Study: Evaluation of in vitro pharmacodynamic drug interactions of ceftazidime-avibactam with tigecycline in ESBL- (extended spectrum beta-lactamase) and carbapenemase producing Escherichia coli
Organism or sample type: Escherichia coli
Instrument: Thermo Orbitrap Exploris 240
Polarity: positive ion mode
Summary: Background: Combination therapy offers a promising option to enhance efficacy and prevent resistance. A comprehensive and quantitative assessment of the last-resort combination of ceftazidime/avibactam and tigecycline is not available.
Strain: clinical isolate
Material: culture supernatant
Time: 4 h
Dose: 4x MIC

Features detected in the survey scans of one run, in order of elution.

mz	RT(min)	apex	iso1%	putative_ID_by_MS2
100.0756	1.14	3.7e7	-
122.0810	1.17	9.6e6	-
116.0704	1.33	1.4e7	-
122.0810	1.33	8.7e6	-
332.3309	1.39	6.9e6	24	C23H42N [M]+
251.1500	1.46	7.3e7	12
100.0756	1.48	3.3e7	-
241.1546	1.51	1.4e7	12	C12H21N2O3+
271.2014	1.52	3.0e7	16	C14H27N2O3+
158.1174	1.52	1.2e7	8	C8H16NO2+
257.1858	1.54	3.5e7	12	C13H25N2O3+
305.1857	1.56	1.7e7	17	C17H25N2O3+
227.1389	1.56	1.5e7	10
291.1701	1.56	1.4e7	17	C16H23N2O3+
289.1581	1.56	9.8e6	13
172.0426	1.56	7.9e6	-	C7H10NO2S+
130.1589	1.56	7.5e6	-
192.1018	1.56	6.5e6	-
151.1228	1.57	8.8e6	8	C9H15N2+
354.2385	1.57	8.7e6	20	C18H32N3O4+
178.0684	1.57	7.0e6	-	C10H12NS+
275.1424	1.57	6.2e6	13	C12H23N2O3S+
100.0756	1.60	3.0e7	13
359.1811	1.63	8.7e6	16	C16H27N2O7+
340.2229	1.66	9.7e6	15	C17H30N3O4+
321.1807	1.68	2.9e7	19	C17H25N2O4+
356.2178	1.68	2.7e7	15
255.1702	1.68	2.6e7	11	C13H23N2O3+
697.4122	1.68	2.4e7	-
259.1651	1.68	1.4e7	13	C12H23N2O4+
307.1650	1.68	1.3e7	16	C16H23N2O4+
316.1289	1.68	1.1e7	-	C16H18N3O4+
360.1914	1.68	8.1e6	23
166.0861	1.68	8.0e6	14
355.1650	1.68	7.2e6	-
225.1233	1.68	6.3e6	-	C11H17N2O3+
342.2021	1.70	1.7e8	16	C16H28N3O5+
376.1865	1.70	2.0e7	22
118.0861	1.70	1.8e7	6	C5H12NO2+
374.1743	1.70	1.5e7	-	C16H28N3O5S+
